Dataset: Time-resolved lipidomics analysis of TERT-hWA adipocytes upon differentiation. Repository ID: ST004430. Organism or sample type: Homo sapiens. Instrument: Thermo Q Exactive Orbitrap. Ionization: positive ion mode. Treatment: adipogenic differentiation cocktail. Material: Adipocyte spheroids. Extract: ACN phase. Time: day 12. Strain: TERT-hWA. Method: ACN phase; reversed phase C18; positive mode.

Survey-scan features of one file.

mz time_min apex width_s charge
316.1757 12.08 4.0e4 46 -
1148.3281 12.13 1.4e5 13 -
610.5418 12.13 8.6e4 13 -
283.1907 12.13 4.1e4 37 -
770.6067 12.17 1.5e5 46 1
474.4891 12.17 6.6e4 16 -
774.5441 12.17 6.3e4 11 -
766.5754 12.17 6.2e4 35 -
367.1733 12.17 4.1e4 67 -
584.5261 12.22 1.8e5 11 1
746.5088 12.22 1.7e5 19 1
605.4556 12.22 8.9e4 11 -
778.5752 12.22 7.9e4 16 -
814.4964 12.22 6.8e4 13 -
794.6066 12.22 4.0e4 30 -
315.1788 12.22 3.8e4 19 -
320.2437 12.22 3.7e4 57 -
271.2272 12.22 3.5e4 73 -
679.4320 12.26 1.8e5 14 -
724.4907 12.26 1.1e5 11 -
359.2544 12.31 4.6e4 228 -
641.5131 12.35 1.1e5 14 1
636.5578 12.35 1.0e5 14 -
360.3113 12.35 4.3e4 88 -
332.9997 12.35 3.6e4 22 -
772.6220 12.40 1.4e5 49 1
406.2443 12.40 3.7e4 27 -
278.1318 12.44 3.6e4 19 -
448.3510 12.44 3.4e4 16 -
480.1587 12.44 3.4e4 27 -
252.2173 12.49 5.5e4 699 -
316.2487 12.49 3.7e4 30 -
399.3088 12.49 3.2e4 11 -
768.5892 12.53 4.1e4 35 -
462.1473 12.53 4.0e4 13 -
336.2386 12.53 3.6e4 35 -
838.6331 12.53 3.6e4 35 -
770.5702 12.58 1.2e5 16 -
772.5843 12.58 5.0e4 11 -
258.1704 12.62 4.8e4 175 -
450.3219 12.62 3.7e4 24 -
830.8086 12.62 3.6e4 16 -
373.0699 12.62 3.5e4 19 -
785.6543 12.67 1.6e5 59 -
281.1365 12.67 4.2e4 86 -
390.2495 12.67 3.8e4 51 -
344.0353 12.67 3.3e4 35 -
311.1845 12.71 4.4e4 83 -
294.2645 12.71 3.6e4 19 -
720.5909 12.76 1.1e5 51 1
258.2069 12.76 4.1e4 65 -
982.2592 12.80 1.4e5 14 1
755.5800 12.80 4.1e4 11 -
302.2331 12.80 3.6e4 22 -
319.2847 12.80 3.6e4 35 -
406.2445 12.80 3.4e4 19 -
610.5414 12.85 9.3e4 14 -
708.8206 12.85 5.3e4 198 -
631.4928 12.85 4.8e4 19 -
768.5528 12.89 5.8e4 14 -
427.8473 12.89 3.6e4 46 -
260.1941 12.89 3.6e4 35 -
360.3113 12.89 3.4e4 14 -
309.2839 12.89 3.2e4 16 -
343.1735 12.94 4.3e4 24 -
717.5635 12.94 4.0e4 14 -
488.5044 12.98 6.9e4 22 -
276.8789 12.98 4.2e4 86 -
810.5996 13.03 1.1e5 43 1
316.1755 13.03 4.2e4 35 -
279.1803 13.03 3.5e4 24 -
786.6569 13.07 8.5e4 62 -
468.8157 13.07 4.0e4 70 -
448.3507 13.07 3.7e4 24 -
590.5529 13.12 7.7e4 40 -
389.3464 13.12 4.1e4 24 -
294.2642 13.12 3.9e4 24 -
419.3523 13.16 1.3e5 16 -
943.7366 13.16 1.1e5 19 1
759.6387 13.16 8.2e4 35 -
763.6043 13.16 5.8e4 40 -
373.1397 13.16 4.4e4 83 -
346.0321 13.16 4.2e4 16 -
273.1390 13.16 4.1e4 75 -
255.1215 13.16 3.9e4 24 -
1032.7735 13.16 3.7e4 24 -
402.8250 13.16 3.7e4 27 -
536.8786 13.16 3.5e4 40 -
426.8422 13.21 8.2e4 365 -
640.8348 13.21 5.6e4 287 -
786.2541 13.25 1.2e5 13 1
265.1801 13.25 4.7e4 139 -
754.5759 13.30 1.1e5 16 1
468.8907 13.30 5.2e4 557 -
271.2271 13.30 4.6e4 37 -
698.7923 13.30 4.4e4 56 -
830.8079 13.30 4.1e4 27 -
470.8126 13.30 4.0e4 46 -
384.3477 13.30 3.7e4 73 -
756.5904 13.34 7.6e4 13 -
373.0698 13.34 4.0e4 21 -
799.6701 13.43 8.9e4 43 -
300.2537 13.43 4.0e4 29 -
421.8888 13.43 3.9e4 43 -
536.8038 13.47 4.0e4 37 -
652.6726 13.52 1.3e5 19 1
638.6569 13.52 1.2e5 29 1
624.6419 13.52 5.9e4 19 -
309.2837 13.52 4.3e4 24 -
596.6098 13.56 1.0e5 19 -
1032.7743 13.56 4.9e4 53 -
276.1810 13.56 4.6e4 161 -
402.8250 13.56 4.5e4 16 -
296.2436 13.56 4.3e4 83 -
327.3818 13.56 4.0e4 13 -
612.5573 13.61 1.1e5 16 -
420.2602 13.61 3.8e4 77 -
330.2641 13.65 3.5e4 24 -
752.5582 13.69 6.2e4 16 -
399.2505 13.69 4.4e4 94 -
336.2384 13.69 3.9e4 35 -
591.4970 13.74 1.1e5 16 -
400.2336 13.74 5.2e4 94 -
377.3268 13.74 5.0e4 158 -
332.0058 13.74 3.6e4 29 -
415.1860 13.78 5.1e4 182 -
1056.2789 13.83 1.3e5 16 1
335.1749 13.83 4.8e4 64 -
406.3296 13.83 4.1e4 104 -
305.2450 13.83 3.9e4 40 -
381.3414 13.83 3.7e4 37 -
400.8281 13.87 4.8e4 113 -
293.2099 13.87 3.9e4 35 -
776.8067 13.92 4.1e4 48 -
408.3111 13.96 3.9e4 16 -
479.3942 13.96 3.6e4 19 -
836.6707 14.05 4.8e4 43 -
832.6649 14.09 7.8e4 11 -
810.6826 14.09 7.6e4 11 -
300.1138 14.09 3.7e4 16 -
659.5235 14.14 1.7e5 16 1
797.6277 14.14 9.4e4 24 1
792.6720 14.14 6.5e4 19 -
320.2436 14.14 4.5e4 112 -
375.2146 14.14 4.2e4 19 -
835.6676 14.27 9.1e4 54 -
495.8345 14.27 4.3e4 64 -
312.2529 14.27 4.2e4 51 -
274.1713 14.27 4.0e4 51 -
448.3510 14.32 4.4e4 43 -
322.2955 14.32 4.1e4 38 -
488.9564 14.36 3.9e4 32 -
375.0667 14.36 3.6e4 30 -
294.2644 14.36 3.4e4 22 -
803.5447 14.41 4.2e4 139 -
536.8788 14.41 4.2e4 43 -
300.2537 14.41 3.9e4 37 -
538.1647 14.45 5.0e4 160 -
326.2543 14.45 4.8e4 227 -
702.4136 14.45 4.7e4 32 -
420.9686 14.45 4.1e4 32 -
489.8768 14.45 3.4e4 38 -
439.8723 14.45 3.3e4 35 -
415.1856 14.50 4.3e4 19 -
341.1947 14.50 3.9e4 38 -
286.2744 14.50 3.6e4 59 -
555.1777 14.50 3.5e4 21 -
954.7561 14.50 3.4e4 19 -
278.1317 14.54 4.0e4 38 -
336.2384 14.54 3.9e4 38 -
421.8891 14.54 3.7e4 48 -
384.3478 14.54 3.5e4 40 -
277.1422 14.59 4.0e4 129 -
400.8281 14.59 3.9e4 46 -
750.5605 14.59 3.4e4 35 -
788.6730 14.68 1.2e5 48 -
271.0331 14.68 7.6e4 844 -
1032.7744 14.68 5.1e4 99 -
310.2009 14.68 4.1e4 24 -
468.8156 14.68 4.1e4 29 -
665.4610 14.68 3.7e4 46 -
1130.2971 14.72 1.0e5 11 1
399.2502 14.72 4.8e4 56 -
408.3113 14.72 3.8e4 24 -
261.1312 14.76 3.9e4 30 -
765.5792 14.76 3.7e4 32 -
399.2002 14.81 3.8e4 24 -
327.3819 14.85 3.9e4 51 -
302.2330 14.85 3.3e4 16 -
342.3006 14.94 3.8e4 35 -
645.5437 15.03 8.1e4 32 -
631.5545 15.03 6.6e4 19 -
389.3465 15.03 6.0e4 205 -
402.8251 15.03 4.7e4 104 -
330.2641 15.03 4.2e4 54 -
285.2428 15.03 3.9e4 43 -
694.7195 15.08 6.0e4 19 -
640.5884 15.08 4.8e4 30 -
283.1756 15.08 4.6e4 115 -
383.1690 15.08 4.1e4 88 -
